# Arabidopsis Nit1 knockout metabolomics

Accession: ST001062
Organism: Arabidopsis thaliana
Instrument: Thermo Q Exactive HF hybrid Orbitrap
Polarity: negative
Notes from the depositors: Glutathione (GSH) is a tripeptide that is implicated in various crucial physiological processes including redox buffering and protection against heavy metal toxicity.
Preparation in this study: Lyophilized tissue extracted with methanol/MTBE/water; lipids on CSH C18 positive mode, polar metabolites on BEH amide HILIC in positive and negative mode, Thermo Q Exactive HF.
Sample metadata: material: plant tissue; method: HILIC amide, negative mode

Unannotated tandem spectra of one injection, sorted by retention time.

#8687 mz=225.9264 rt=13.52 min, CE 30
BEGIN PEAKS
61.9871 1.00
225.9265 0.63
END PEAKS

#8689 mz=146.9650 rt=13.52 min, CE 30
BEGIN PEAKS
61.9871 1.00
END PEAKS

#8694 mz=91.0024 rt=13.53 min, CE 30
BEGIN PEAKS
77.4586 1.00
84.6597 0.82
END PEAKS

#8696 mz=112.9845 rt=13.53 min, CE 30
BEGIN PEAKS
53.9178 0.78
60.9265 0.85
76.9985 1.00
81.9887 0.77
END PEAKS

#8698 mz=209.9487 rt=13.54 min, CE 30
BEGIN PEAKS
61.9870 1.00
209.9488 0.75
END PEAKS

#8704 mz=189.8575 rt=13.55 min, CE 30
BEGIN PEAKS
61.9870 0.17
143.8642 1.00
161.8749 0.45
170.0643 0.01
189.8576 0.15
END PEAKS

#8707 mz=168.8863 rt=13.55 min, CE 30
BEGIN PEAKS
61.9870 0.09
122.8931 1.00
END PEAKS

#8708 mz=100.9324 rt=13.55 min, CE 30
BEGIN PEAKS
59.0125 0.17
71.0125 0.12
73.0284 0.36
100.9323 1.00
END PEAKS

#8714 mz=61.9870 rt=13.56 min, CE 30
BEGIN PEAKS
61.9870 1.00
END PEAKS

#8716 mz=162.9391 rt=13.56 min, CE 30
BEGIN PEAKS
61.9871 1.00
116.9198 0.06
END PEAKS

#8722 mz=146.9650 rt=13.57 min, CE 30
BEGIN PEAKS
61.9870 1.00
END PEAKS

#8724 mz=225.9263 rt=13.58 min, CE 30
BEGIN PEAKS
61.9870 1.00
225.9265 0.66
END PEAKS

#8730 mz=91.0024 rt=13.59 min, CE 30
BEGIN PEAKS
68.9306 1.00
END PEAKS

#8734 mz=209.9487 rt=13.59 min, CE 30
BEGIN PEAKS
61.9870 1.00
209.9488 0.72
END PEAKS

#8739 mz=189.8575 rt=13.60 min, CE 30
BEGIN PEAKS
61.9870 0.16
143.8643 1.00
161.8750 0.46
189.8577 0.15
END PEAKS

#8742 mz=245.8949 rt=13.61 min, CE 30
BEGIN PEAKS
61.9870 1.00
116.1490 0.01
199.9014 0.40
245.8949 0.37
END PEAKS

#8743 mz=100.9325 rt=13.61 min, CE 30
BEGIN PEAKS
59.0128 0.12
70.9257 0.08
72.9574 0.08
73.0283 0.33
100.9325 1.00
END PEAKS

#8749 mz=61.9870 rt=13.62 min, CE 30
BEGIN PEAKS
61.9870 1.00
END PEAKS

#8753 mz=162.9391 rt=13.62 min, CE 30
BEGIN PEAKS
61.9870 1.00
116.9196 0.06
153.0674 0.01
END PEAKS

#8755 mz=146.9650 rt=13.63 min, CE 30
BEGIN PEAKS
61.9871 1.00
END PEAKS

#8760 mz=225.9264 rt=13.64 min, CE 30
BEGIN PEAKS
61.9871 1.00
225.9266 0.68
END PEAKS

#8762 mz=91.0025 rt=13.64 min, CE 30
BEGIN PEAKS
60.4277 1.00
64.7093 0.98
83.2345 0.94
84.2381 0.86
END PEAKS

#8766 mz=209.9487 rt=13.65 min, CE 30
BEGIN PEAKS
61.9871 1.00
209.9488 0.81
END PEAKS

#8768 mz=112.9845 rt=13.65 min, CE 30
BEGIN PEAKS
55.6370 0.84
57.5846 1.00
71.1875 0.78
74.6367 0.97
END PEAKS

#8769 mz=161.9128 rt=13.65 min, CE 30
BEGIN PEAKS
61.9871 0.05
115.9196 1.00
115.9400 0.02
127.9692 0.02
161.9129 0.25
END PEAKS

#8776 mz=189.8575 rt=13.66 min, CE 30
BEGIN PEAKS
61.9871 0.16
143.8643 1.00
161.8750 0.46
189.8578 0.13
END PEAKS

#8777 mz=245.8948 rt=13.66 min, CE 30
BEGIN PEAKS
61.9870 1.00
63.9915 0.01
153.9086 0.01
197.9037 0.01
199.9014 0.41
245.8948 0.38
END PEAKS

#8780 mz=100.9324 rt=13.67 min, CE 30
BEGIN PEAKS
59.0126 0.20
73.0280 0.43
100.9326 1.00
END PEAKS

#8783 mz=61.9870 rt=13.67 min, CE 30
BEGIN PEAKS
61.9870 1.00
END PEAKS

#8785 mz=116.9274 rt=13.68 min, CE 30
BEGIN PEAKS
73.0282 0.03
99.9248 0.16
112.0837 0.02
116.9275 1.00
END PEAKS

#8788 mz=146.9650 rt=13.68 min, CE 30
BEGIN PEAKS
61.9870 1.00
END PEAKS

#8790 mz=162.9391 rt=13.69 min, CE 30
BEGIN PEAKS
61.9871 1.00
116.9198 0.06
END PEAKS

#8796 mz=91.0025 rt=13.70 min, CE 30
BEGIN PEAKS
70.8840 0.81
81.9687 1.00
END PEAKS

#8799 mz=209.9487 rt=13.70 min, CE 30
BEGIN PEAKS
61.9870 1.00
209.9488 0.72
END PEAKS

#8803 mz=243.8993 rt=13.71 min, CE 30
BEGIN PEAKS
61.9870 1.00
151.9123 0.03
197.9059 0.43
216.9851 0.02
243.8994 0.43
END PEAKS

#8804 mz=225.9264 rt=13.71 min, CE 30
BEGIN PEAKS
61.9871 1.00
225.9264 0.61
END PEAKS

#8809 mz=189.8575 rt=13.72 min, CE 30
BEGIN PEAKS
61.9871 0.17
143.8643 1.00
161.8749 0.47
189.8581 0.15
END PEAKS

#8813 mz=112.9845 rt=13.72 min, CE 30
BEGIN PEAKS
52.9026 0.63
58.5013 0.58
59.7718 0.58
67.6749 0.62
68.9946 1.00
77.7498 0.61
86.4722 0.65
END PEAKS

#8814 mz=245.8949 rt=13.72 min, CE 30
BEGIN PEAKS
61.9871 1.00
78.0829 0.01
153.9083 0.02
154.8448 0.01
199.9014 0.37
245.8950 0.39
END PEAKS

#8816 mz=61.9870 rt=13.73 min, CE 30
BEGIN PEAKS
61.9870 1.00
END PEAKS

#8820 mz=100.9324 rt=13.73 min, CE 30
BEGIN PEAKS
59.0127 0.12
73.0285 0.13
100.9324 1.00
END PEAKS

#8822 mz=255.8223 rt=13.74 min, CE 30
BEGIN PEAKS
76.3941 0.01
166.1996 0.01
219.8452 1.00
255.8236 0.03
END PEAKS

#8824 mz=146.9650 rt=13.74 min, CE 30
BEGIN PEAKS
61.9870 1.00
END PEAKS

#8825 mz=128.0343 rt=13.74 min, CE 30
BEGIN PEAKS
82.3161 0.02
128.0343 1.00
END PEAKS

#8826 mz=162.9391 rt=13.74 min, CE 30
BEGIN PEAKS
61.9870 1.00
116.9200 0.04
END PEAKS

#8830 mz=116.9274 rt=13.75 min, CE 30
BEGIN PEAKS
73.0280 0.02
99.0773 0.02
99.9248 0.18
116.9274 1.00
END PEAKS

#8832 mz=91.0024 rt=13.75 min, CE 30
BEGIN PEAKS
59.0495 0.90
74.5403 0.88
78.4972 0.86
78.8595 0.96
80.0740 0.87
82.8760 0.92
86.8100 1.00
END PEAKS

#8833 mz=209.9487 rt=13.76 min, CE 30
BEGIN PEAKS
61.9871 1.00
209.9489 0.74
END PEAKS

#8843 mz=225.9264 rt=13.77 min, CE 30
BEGIN PEAKS
61.9870 1.00
151.1865 0.01
225.9265 0.75
END PEAKS

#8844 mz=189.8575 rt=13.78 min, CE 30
BEGIN PEAKS
61.9870 0.15
143.8642 1.00
161.8749 0.45
189.8575 0.16
END PEAKS

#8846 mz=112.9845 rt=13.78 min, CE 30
BEGIN PEAKS
68.9943 1.00
69.8235 0.52
END PEAKS

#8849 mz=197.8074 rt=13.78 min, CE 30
BEGIN PEAKS
61.9871 0.51
86.1143 0.02
160.8413 0.26
162.8383 0.67
197.8075 1.00
END PEAKS

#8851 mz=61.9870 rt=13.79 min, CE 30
BEGIN PEAKS
61.9870 1.00
END PEAKS

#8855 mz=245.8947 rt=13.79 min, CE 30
BEGIN PEAKS
60.0067 0.01
61.9870 1.00
63.9911 0.01
75.0605 0.01
96.0330 0.01
98.1038 0.01
156.8240 0.01
180.0873 0.01
199.9016 0.39
245.8949 0.45
END PEAKS

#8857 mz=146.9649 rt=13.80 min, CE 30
BEGIN PEAKS
61.9870 1.00
115.4659 0.01
END PEAKS

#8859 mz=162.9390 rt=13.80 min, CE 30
BEGIN PEAKS
61.9870 1.00
116.9196 0.05
END PEAKS

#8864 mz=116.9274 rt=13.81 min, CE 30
BEGIN PEAKS
73.0283 0.02
99.9245 0.16
116.9274 1.00
END PEAKS

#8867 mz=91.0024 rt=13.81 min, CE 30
BEGIN PEAKS
60.3208 0.81
75.8079 0.91
78.9365 1.00
END PEAKS

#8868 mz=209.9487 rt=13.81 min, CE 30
BEGIN PEAKS
61.9870 1.00
209.9487 0.76
END PEAKS

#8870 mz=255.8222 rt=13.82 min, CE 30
BEGIN PEAKS
54.9603 0.01
131.0499 0.01
217.8501 0.02
219.8452 1.00
255.8216 0.05
END PEAKS

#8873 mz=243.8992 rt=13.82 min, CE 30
BEGIN PEAKS
61.9871 1.00
151.9129 0.02
197.9061 0.43
243.8995 0.40
END PEAKS

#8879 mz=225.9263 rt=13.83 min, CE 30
BEGIN PEAKS
61.9870 1.00
225.9266 0.48
END PEAKS

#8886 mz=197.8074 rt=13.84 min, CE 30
BEGIN PEAKS
61.9870 0.47
121.9944 0.02
141.9110 0.02
160.8414 0.32
162.8384 0.98
197.8077 1.00
END PEAKS

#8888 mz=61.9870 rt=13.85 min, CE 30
BEGIN PEAKS
61.9870 1.00
END PEAKS

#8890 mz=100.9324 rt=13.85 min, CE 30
BEGIN PEAKS
59.0125 0.20
73.0281 0.25
100.9324 1.00
END PEAKS

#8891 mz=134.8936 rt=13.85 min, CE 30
BEGIN PEAKS
51.4377 0.02
69.9490 0.02
134.8936 1.00
END PEAKS

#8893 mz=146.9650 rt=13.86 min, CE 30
BEGIN PEAKS
61.9871 1.00
END PEAKS

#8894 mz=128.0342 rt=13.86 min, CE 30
BEGIN PEAKS
64.8336 0.02
128.0343 1.00
END PEAKS

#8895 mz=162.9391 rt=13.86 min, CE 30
BEGIN PEAKS
61.9870 1.00
116.9199 0.06
END PEAKS

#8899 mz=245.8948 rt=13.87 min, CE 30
BEGIN PEAKS
58.0796 0.02
61.9871 1.00
116.1378 0.02
135.1610 0.02
145.1663 0.02
145.8411 0.01
153.9077 0.02
199.9015 0.37
201.7898 0.02
245.8951 0.50
END PEAKS

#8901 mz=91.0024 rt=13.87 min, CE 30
BEGIN PEAKS
69.3821 0.91
73.1155 1.00
76.7047 0.99
END PEAKS

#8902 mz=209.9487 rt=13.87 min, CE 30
BEGIN PEAKS
61.9870 1.00
209.9487 0.75
END PEAKS

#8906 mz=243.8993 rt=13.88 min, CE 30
BEGIN PEAKS
61.9870 1.00
151.9131 0.03
197.9061 0.41
197.9270 0.01
243.8993 0.45
END PEAKS

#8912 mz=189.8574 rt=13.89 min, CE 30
BEGIN PEAKS
61.9871 0.21
143.8642 1.00
161.8749 0.45
189.8578 0.16
END PEAKS

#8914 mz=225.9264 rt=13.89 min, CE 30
BEGIN PEAKS
61.9871 1.00
63.0506 0.01
93.2671 0.01
131.6000 0.01
216.2976 0.04
216.3200 0.03
225.9265 0.76
END PEAKS

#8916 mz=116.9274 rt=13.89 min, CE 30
BEGIN PEAKS
73.0282 0.02
99.9246 0.16
116.9275 1.00
END PEAKS

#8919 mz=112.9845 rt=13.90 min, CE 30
BEGIN PEAKS
54.0429 1.00
68.9231 0.77
72.0298 0.82
91.0346 0.92
END PEAKS

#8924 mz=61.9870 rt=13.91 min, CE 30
BEGIN PEAKS
61.9870 1.00
END PEAKS

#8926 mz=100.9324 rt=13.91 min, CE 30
BEGIN PEAKS
59.0125 0.20
71.0124 0.06
73.0283 0.22
100.9324 1.00
END PEAKS

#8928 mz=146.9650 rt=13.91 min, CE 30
BEGIN PEAKS
61.9870 1.00
END PEAKS

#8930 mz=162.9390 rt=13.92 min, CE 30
BEGIN PEAKS
61.9870 1.00
116.9194 0.05
END PEAKS

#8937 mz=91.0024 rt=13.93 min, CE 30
BEGIN PEAKS
51.3240 0.80
65.3802 0.78
70.2827 0.94
76.9777 0.87
80.1465 1.00
80.1980 0.92
80.6767 0.94
END PEAKS

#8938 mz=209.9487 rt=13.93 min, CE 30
BEGIN PEAKS
61.9870 1.00
209.9488 0.79
END PEAKS

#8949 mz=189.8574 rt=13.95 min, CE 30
BEGIN PEAKS
61.9870 0.19
85.0221 0.01
143.8642 1.00
161.8749 0.42
189.8575 0.13
END PEAKS

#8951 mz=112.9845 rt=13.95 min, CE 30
BEGIN PEAKS
68.9945 1.00
72.7601 0.99
END PEAKS

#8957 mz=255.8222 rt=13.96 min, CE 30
BEGIN PEAKS
219.8452 1.00
219.8811 0.02
255.8222 0.05
END PEAKS

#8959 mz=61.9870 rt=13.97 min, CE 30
BEGIN PEAKS
61.9870 1.00
END PEAKS

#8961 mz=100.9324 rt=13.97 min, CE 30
BEGIN PEAKS
59.0125 0.18
73.0280 0.12
100.9324 1.00
END PEAKS

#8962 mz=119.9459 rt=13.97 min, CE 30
BEGIN PEAKS
61.3811 0.05
61.9870 1.00
63.0280 0.05
94.7547 0.05
113.6300 0.05
END PEAKS

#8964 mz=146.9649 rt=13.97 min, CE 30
BEGIN PEAKS
61.9871 1.00
END PEAKS

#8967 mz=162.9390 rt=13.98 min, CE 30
BEGIN PEAKS
61.9870 1.00
116.9199 0.06
END PEAKS
